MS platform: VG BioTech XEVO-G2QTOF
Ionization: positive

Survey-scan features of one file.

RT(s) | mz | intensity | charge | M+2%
141 | 110.021 | 2.0e2 | - | -
142 | 321.144 | 3.8e2 | - | -
142 | 227.097 | 2.3e2 | - | -
142 | 113.962 | 2.2e2 | - | -
143 | 200.092 | 1.9e2 | - | -
144 | 111.021 | 2.8e2 | - | -
144 | 111.044 | 2.7e2 | - | -
144 | 193.087 | 2.4e2 | - | -
144 | 409.050 | 1.9e2 | - | -
144 | 153.054 | 3.3e2 | - | -
144 | 307.081 | 1.6e2 | - | -
144 | 175.084 | 1.3e2 | - | -
144 | 237.088 | 1.2e2 | - | -
144 | 175.059 | 4.7e2 | - | -
144 | 202.109 | 4.6e2 | - | -
144 | 411.070 | 3.9e2 | - | -
144 | 181.050 | 2.4e2 | - | -
144 | 129.053 | 2.0e2 | - | -
144 | 709.176 | 1.8e2 | - | -
144 | 199.061 | 1.7e2 | - | -
144 | 374.122 | 1.4e2 | - | -
144 | 258.079 | 1.3e2 | - | -
144 | 367.103 | 1.3e2 | - | -
145 | 157.049 | 4.2e2 | - | -
145 | 169.049 | 3.2e2 | - | -
145 | 331.079 | 3.1e2 | - | -
145 | 111.016 | 2.7e2 | - | -
145 | 390.140 | 1.7e2 | - | -
145 | 171.061 | 2.2e2 | - | -
145 | 338.183 | 1.6e2 | - | -
145 | 141.958 | 3.3e2 | - | -
145 | 184.093 | 2.0e2 | - | -
145 | 181.045 | 2.0e2 | - | -
145 | 258.068 | 1.7e2 | - | -
145 | 98.984 | 1.2e2 | - | -
146 | 175.061 | 4.6e2 | - | -
146 | 355.143 | 2.1e2 | - | -
146 | 151.038 | 1.6e2 | - | -
146 | 128.948 | 3.0e2 | - | -
146 | 147.044 | 3.1e2 | - | -
146 | 141.960 | 2.9e2 | - | -
146 | 181.050 | 2.5e2 | - | -
146 | 335.113 | 1.5e2 | - | -
146 | 195.065 | 1.2e2 | - | -
147 | 157.046 | 3.4e2 | - | -
147 | 130.969 | 3.2e2 | - | -
147 | 518.161 | 2.3e2 | - | -
147 | 709.210 | 3.6e2 | - | -
147 | 355.155 | 2.8e2 | - | -
147 | 182.077 | 1.6e2 | - | -
147 | 102.015 | 1.6e2 | - | -
147 | 155.033 | 4.1e2 | - | -
147 | 325.093 | 1.8e2 | - | -
147 | 374.113 | 1.4e2 | - | -
148 | 727.202 | 3.3e2 | - | -
148 | 129.056 | 2.2e2 | - | -
148 | 547.150 | 1.4e2 | - | -
148 | 387.100 | 1.2e2 | - | -
148 | 516.229 | 1.2e2 | - | -
148 | 157.050 | 4.8e2 | - | -
148 | 409.052 | 2.7e2 | - | -
148 | 709.183 | 1.9e2 | - | -
148 | 181.087 | 1.9e2 | - | -
148 | 483.193 | 1.8e2 | - | -
148 | 467.059 | 1.6e2 | - | -
149 | 605.237 | 4.1e2 | - | -
149 | 139.038 | 3.8e2 | - | -
149 | 167.069 | 1.9e2 | - | -
149 | 182.085 | 1.7e2 | - | -
149 | 342.216 | 1.6e2 | - | -
149 | 365.123 | 1.5e2 | - | -
149 | 344.188 | 1.4e2 | - | -
149 | 337.091 | 4.2e2 | - | -
149 | 112.074 | 2.4e2 | - | -
149 | 181.046 | 1.8e2 | - | -
149 | 107.046 | 1.4e2 | - | -
149 | 135.045 | 1.3e2 | - | -
149 | 321.144 | 2.5e2 | - | -
149 | 468.047 | 1.3e2 | - | -
149 | 309.094 | 1.2e2 | - | -
149 | 169.977 | 2.8e2 | - | -
149 | 171.992 | 2.7e2 | - | -
149 | 681.200 | 2.0e2 | - | -
149 | 151.041 | 1.6e2 | - | -
149 | 89.505 | 1.4e2 | - | -
149 | 388.126 | 1.4e2 | - | -
149 | 501.153 | 1.3e2 | - | -
149 | 194.120 | 1.2e2 | - | -
150 | 141.957 | 4.0e2 | - | -
150 | 175.063 | 1.4e2 | - | -
150 | 186.954 | 3.6e2 | - | -
150 | 235.150 | 1.9e2 | - | -
150 | 211.093 | 1.6e2 | - | -
150 | 181.053 | 1.5e2 | - | -
150 | 319.132 | 1.4e2 | - | -
150 | 337.096 | 2.0e2 | - | -
150 | 319.077 | 1.2e2 | - | -
151 | 202.951 | 2.9e2 | - | -
151 | 110.019 | 3.5e2 | - | -
151 | 371.091 | 2.6e2 | - | -
151 | 166.088 | 2.4e2 | - | -
151 | 147.044 | 2.3e2 | - | -
151 | 373.112 | 1.3e2 | - | -
151 | 128.950 | 4.2e2 | - | -
151 | 149.930 | 1.3e2 | - | -
151 | 139.041 | 1.2e2 | - | -
151 | 130.006 | 2.8e2 | - | -
151 | 484.197 | 1.4e2 | - | -
151 | 160.094 | 1.3e2 | - | -
151 | 353.090 | 1.3e2 | - | -
151 | 147.929 | 1.3e2 | - | -
152 | 235.063 | 2.5e2 | - | -
152 | 171.995 | 2.5e2 | - | -
152 | 251.135 | 2.2e2 | - | -
152 | 387.198 | 1.7e2 | - | -
153 | 709.213 | 1.8e2 | - | -
153 | 112.017 | 1.5e2 | - | -
153 | 89.507 | 1.3e2 | - | -
153 | 213.076 | 4.6e2 | - | -
153 | 317.097 | 1.3e2 | - | -
153 | 193.047 | 1.2e2 | - | -
154 | 122.096 | 1.5e2 | - | -
154 | 202.956 | 1.4e2 | - | -
154 | 137.055 | 3.4e2 | - | -
154 | 281.099 | 3.3e2 | - | -
154 | 111.019 | 3.0e2 | - | -
154 | 171.992 | 2.8e2 | - | -
154 | 515.118 | 1.3e2 | - | -
154 | 135.100 | 4.8e2 | - | -
154 | 517.156 | 3.4e2 | - | -
154 | 207.049 | 3.0e2 | - | -
154 | 137.061 | 2.9e2 | - | -
154 | 143.038 | 1.9e2 | - | -
154 | 314.182 | 1.5e2 | - | -
154 | 105.070 | 1.4e2 | - | -
155 | 499.147 | 3.6e2 | - | -
155 | 202.947 | 2.5e2 | - | -
155 | 308.093 | 1.6e2 | - | -
155 | 202.952 | 3.0e2 | - | -
155 | 984.341 | 2.8e2 | - | -
155 | 355.097 | 2.0e2 | - | -
155 | 153.046 | 1.3e2 | - | -
156 | 179.030 | 2.7e2 | - | -
156 | 984.358 | 3.2e2 | - | -
156 | 484.205 | 2.0e2 | - | -
156 | 146.116 | 1.6e2 | - | -
156 | 341.132 | 1.5e2 | - | -
156 | 113.960 | 1.5e2 | - | -
156 | 113.060 | 1.4e2 | - | -
156 | 168.065 | 3.4e2 | - | -
156 | 195.060 | 2.6e2 | - | -
156 | 303.134 | 2.1e2 | - | -
156 | 371.098 | 1.7e2 | - | -
157 | 443.226 | 1.4e2 | - | -
157 | 102.011 | 1.3e2 | - | -
157 | 186.956 | 2.6e2 | - | -
157 | 111.020 | 2.0e2 | - | -
157 | 646.251 | 1.6e2 | - | -
157 | 89.504 | 1.4e2 | - | -
157 | 321.151 | 1.4e2 | - | -
157 | 170.081 | 1.2e2 | - | -
157 | 110.020 | 4.3e2 | - | -
157 | 141.956 | 3.0e2 | - | -
157 | 186.952 | 2.0e2 | - | -
157 | 154.989 | 1.6e2 | - | -
157 | 792.292 | 1.5e2 | - | -
157 | 207.048 | 1.2e2 | - | -
157 | 474.117 | 2.4e2 | - | -
157 | 158.116 | 1.2e2 | - | -
157 | 127.075 | 1.2e2 | - | -
157 | 175.075 | 1.2e2 | - | -
158 | 474.103 | 2.1e2 | - | -
158 | 164.038 | 1.7e2 | - | -
158 | 519.151 | 3.8e2 | - | -
158 | 207.064 | 1.5e2 | - | -
158 | 501.139 | 2.6e2 | - | -
158 | 143.039 | 1.9e2 | - | -
159 | 193.069 | 3.4e2 | - | -
159 | 115.075 | 1.6e2 | - | -
159 | 1418.415 | 4.1e2 | - | -
159 | 804.153 | 3.5e2 | 1 | -
159 | 724.204 | 3.3e2 | 1 | -
159 | 706.149 | 1.5e2 | - | -
159 | 779.157 | 1.5e2 | - | -
159 | 1063.284 | 1.3e2 | - | -
160 | 1416.381 | 4.7e2 | - | -
160 | 223.130 | 3.6e2 | - | -
160 | 721.175 | 3.5e2 | - | -
162 | 323.061 | 4.1e2 | - | -
162 | 726.234 | 3.8e2 | - | -
162 | 337.088 | 1.9e2 | - | -
162 | 708.206 | 1.5e2 | - | -
163 | 199.987 | 2.0e2 | - | -
164 | 728.231 | 2.5e2 | - | -
164 | 465.101 | 1.9e2 | - | -
164 | 852.108 | 1.9e2 | - | -
164 | 806.111 | 1.6e2 | - | -
165 | 403.580 | 4.4e2 | - | -
165 | 1116.203 | 3.9e2 | - | -
165 | 801.118 | 3.1e2 | - | -
165 | 804.128 | 3.1e2 | - | -
165 | 207.139 | 2.9e2 | - | -
165 | 727.191 | 2.8e2 | - | -
165 | 157.051 | 2.6e2 | - | -
165 | 754.253 | 2.4e2 | - | -
165 | 139.036 | 2.1e2 | - | -
165 | 1089.734 | 1.9e2 | - | -
165 | 386.598 | 1.9e2 | 2 | -
165 | 374.077 | 1.8e2 | - | -
165 | 709.118 | 1.6e2 | - | -
165 | 225.149 | 1.5e2 | - | -
166 | 659.164 | 4.2e2 | - | -
166 | 403.076 | 3.6e2 | - | -
166 | 735.165 | 3.4e2 | - | -
166 | 658.156 | 3.2e2 | - | -
166 | 175.061 | 3.1e2 | - | -
166 | 1470.313 | 2.9e2 | - | -
166 | 1443.851 | 2.4e2 | - | -
166 | 382.061 | 2.2e2 | - | -
166 | 169.973 | 2.0e2 | - | -
166 | 600.077 | 1.9e2 | - | -
166 | 720.188 | 1.8e2 | - | -
166 | 762.624 | 1.6e2 | - | -
166 | 762.595 | 1.5e2 | - | -
166 | 761.120 | 1.3e2 | - | -
167 | 736.675 | 3.8e2 | - | -
167 | 726.199 | 2.8e2 | - | -
167 | 723.175 | 2.7e2 | - | -
167 | 749.177 | 2.2e2 | - | -
168 | 745.146 | 3.0e2 | - | -
168 | 725.191 | 2.0e2 | - | -
168 | 143.039 | 1.6e2 | - | -
168 | 296.068 | 1.3e2 | - | -
170 | 345.133 | 4.4e2 | - | -
170 | 406.206 | 4.0e2 | - | -
170 | 499.143 | 3.2e2 | - | -
170 | 501.137 | 3.2e2 | - | -
170 | 113.963 | 2.7e2 | - | -
170 | 315.122 | 2.0e2 | - | -
170 | 193.072 | 1.9e2 | - | -
170 | 1063.293 | 1.5e2 | - | -
170 | 127.074 | 1.2e2 | - | -
171 | 469.115 | 4.6e2 | - | -
171 | 734.641 | 3.5e2 | 2 | -
171 | 728.183 | 2.3e2 | - | -
171 | 721.163 | 1.8e2 | - | -
171 | 519.144 | 1.7e2 | - | -
171 | 488.107 | 1.2e2 | - | -
172 | 723.183 | 4.8e2 | - | -
172 | 535.139 | 4.1e2 | - | -
172 | 1089.239 | 3.7e2 | - | -
172 | 706.154 | 3.0e2 | - | -
172 | 747.174 | 2.7e2 | - | -
172 | 689.180 | 2.5e2 | - | -
172 | 344.114 | 2.3e2 | - | -
172 | 1088.720 | 2.0e2 | - | -
172 | 499.108 | 1.7e2 | - | -
172 | 513.099 | 1.3e2 | - | -
173 | 448.111 | 3.0e2 | - | -
173 | 296.065 | 2.9e2 | - | -
173 | 735.661 | 2.8e2 | - | -
173 | 245.081 | 2.8e2 | - | -
173 | 734.147 | 2.3e2 | - | -
173 | 190.087 | 2.2e2 | - | -
173 | 163.070 | 2.0e2 | - | -
173 | 723.157 | 1.6e2 | - | -
173 | 1442.847 | 1.6e2 | - | -
175 | 177.056 | 2.8e2 | - | -
175 | 280.113 | 1.3e2 | - | -
176 | 154.990 | 1.8e2 | - | -
178 | 291.086 | 2.9e2 | - | -
179 | 135.044 | 3.6e2 | - | -
179 | 153.055 | 3.0e2 | - | -
179 | 487.116 | 2.3e2 | - | -
179 | 309.100 | 2.0e2 | - | -
179 | 129.054 | 1.9e2 | - | -
179 | 157.052 | 1.8e2 | - | -
179 | 113.963 | 1.8e2 | - | -
179 | 127.073 | 1.5e2 | - | -
179 | 165.087 | 1.3e2 | - | -
180 | 341.140 | 4.2e2 | - | -
180 | 577.151 | 4.0e2 | - | -
180 | 157.048 | 2.3e2 | - | -
180 | 449.044 | 2.0e2 | - | -
180 | 128.953 | 1.6e2 | - | -
180 | 175.062 | 1.2e2 | - | -
180 | 594.250 | 3.5e2 | - | -
180 | 186.956 | 1.4e2 | - | -
181 | 747.154 | 2.7e2 | - | -
181 | 531.110 | 2.1e2 | - | -
181 | 723.191 | 1.2e2 | - | -
182 | 130.159 | 3.7e2 | - | -
182 | 128.951 | 2.7e2 | - | -
182 | 279.136 | 2.5e2 | - | -
182 | 111.022 | 1.2e2 | - | -
182 | 708.210 | 2.3e2 | - | -
183 | 191.069 | 3.9e2 | - | -
183 | 728.170 | 3.5e2 | 1 | -
183 | 912.706 | 1.4e2 | - | -
184 | 763.116 | 4.4e2 | - | -
184 | 543.638 | 3.7e2 | - | -
184 | 173.131 | 3.1e2 | - | -
184 | 270.008 | 2.7e2 | - | -
184 | 401.177 | 2.1e2 | - | -
184 | 1061.288 | 1.6e2 | - | -
184 | 325.096 | 1.5e2 | - | -
186 | 135.044 | 4.0e2 | - | -
186 | 551.126 | 3.3e2 | - | -
186 | 523.730 | 3.0e2 | - | -
186 | 387.204 | 2.8e2 | - | -
186 | 338.099 | 2.6e2 | - | -
186 | 561.608 | 2.2e2 | - | -
186 | 377.078 | 2.1e2 | - | -
186 | 339.102 | 1.5e2 | - | -
186 | 724.213 | 1.2e2 | - | -
187 | 551.134 | 2.9e2 | - | -
187 | 551.116 | 2.6e2 | - | -
187 | 913.699 | 2.4e2 | - | -
187 | 731.188 | 1.9e2 | - | -
187 | 747.128 | 1.6e2 | - | -
187 | 169.087 | 1.4e2 | - | -
187 | 1115.185 | 1.3e2 | - | -
188 | 371.112 | 3.6e2 | - | -
188 | 394.049 | 3.3e2 | - | -
188 | 735.154 | 3.2e2 | 2 | -
188 | 153.090 | 3.1e2 | - | -
188 | 461.230 | 3.0e2 | - | -
188 | 762.115 | 2.9e2 | - | -
188 | 135.080 | 2.1e2 | - | -
188 | 270.004 | 2.0e2 | - | -
188 | 738.157 | 1.3e2 | - | -
188 | 139.041 | 1.3e2 | - | -
189 | 1063.313 | 2.3e2 | - | -
189 | 602.082 | 1.9e2 | - | -
189 | 711.218 | 1.5e2 | - | -
189 | 397.065 | 1.3e2 | - | -
190 | 762.102 | 2.3e2 | - | -
190 | 726.233 | 1.6e2 | - | -
190 | 694.199 | 1.4e2 | - | -
191 | 498.004 | 1.8e2 | - | -
191 | 129.053 | 1.2e2 | - | -
193 | 127.074 | 3.8e2 | - | -
193 | 111.019 | 3.0e2 | - | -
193 | 495.223 | 2.7e2 | - | -
193 | 167.106 | 1.7e2 | - | -
193 | 189.130 | 1.5e2 | - | -
193 | 193.075 | 1.2e2 | - | -
194 | 209.153 | 3.1e2 | - | -
194 | 693.214 | 2.2e2 | - | -
194 | 143.040 | 1.9e2 | - | -
194 | 479.121 | 1.8e2 | - | -
194 | 803.208 | 1.2e2 | - | -
195 | 130.966 | 3.1e2 | - | -
195 | 155.107 | 2.4e2 | - | -
195 | 137.095 | 2.3e2 | - | -
195 | 710.197 | 4.0e2 | - | -
195 | 158.007 | 2.6e2 | - | -
195 | 159.115 | 1.6e2 | - | -
195 | 182.982 | 1.5e2 | - | -
195 | 454.019 | 1.3e2 | - | -
196 | 295.102 | 4.0e2 | - | -
196 | 423.122 | 1.6e2 | - | -
196 | 171.139 | 1.4e2 | - | -
196 | 165.088 | 1.2e2 | - | -
197 | 130.006 | 2.5e2 | - | -
197 | 373.126 | 1.7e2 | - | -
197 | 289.068 | 2.3e2 | - | -
197 | 141.961 | 1.3e2 | - | -
197 | 359.147 | 1.2e2 | - | -
198 | 479.147 | 4.5e2 | 2 | -
198 | 127.078 | 1.7e2 | - | -
198 | 154.990 | 1.6e2 | - | -
198 | 128.952 | 3.0e2 | - | -
198 | 113.963 | 1.9e2 | - | -
198 | 191.071 | 1.3e2 | - | -
198 | 141.090 | 1.2e2 | - | -
199 | 175.084 | 2.9e2 | - | -
199 | 182.082 | 2.8e2 | - | -
199 | 461.133 | 2.4e2 | - | -
199 | 183.100 | 1.4e2 | - | -
199 | 207.101 | 1.3e2 | - | -
199 | 158.001 | 4.7e2 | - | -
199 | 747.170 | 2.5e2 | - | -
199 | 169.974 | 2.0e2 | - | -
199 | 871.232 | 1.7e2 | - | -
199 | 955.296 | 1.7e2 | - | -
199 | 161.059 | 1.6e2 | - | -
199 | 289.085 | 1.3e2 | - | -
200 | 131.047 | 2.2e2 | - | -
200 | 188.959 | 1.4e2 | - | -
202 | 137.058 | 2.2e2 | - | -
203 | 427.174 | 2.2e2 | - | -
203 | 325.072 | 1.6e2 | - | -
204 | 1116.190 | 4.6e2 | - | -
204 | 764.122 | 3.7e2 | - | -
204 | 111.045 | 3.5e2 | - | -
204 | 375.068 | 3.2e2 | - | -
204 | 288.015 | 3.1e2 | - | -
204 | 135.042 | 2.6e2 | - | -
204 | 133.099 | 2.4e2 | - | -
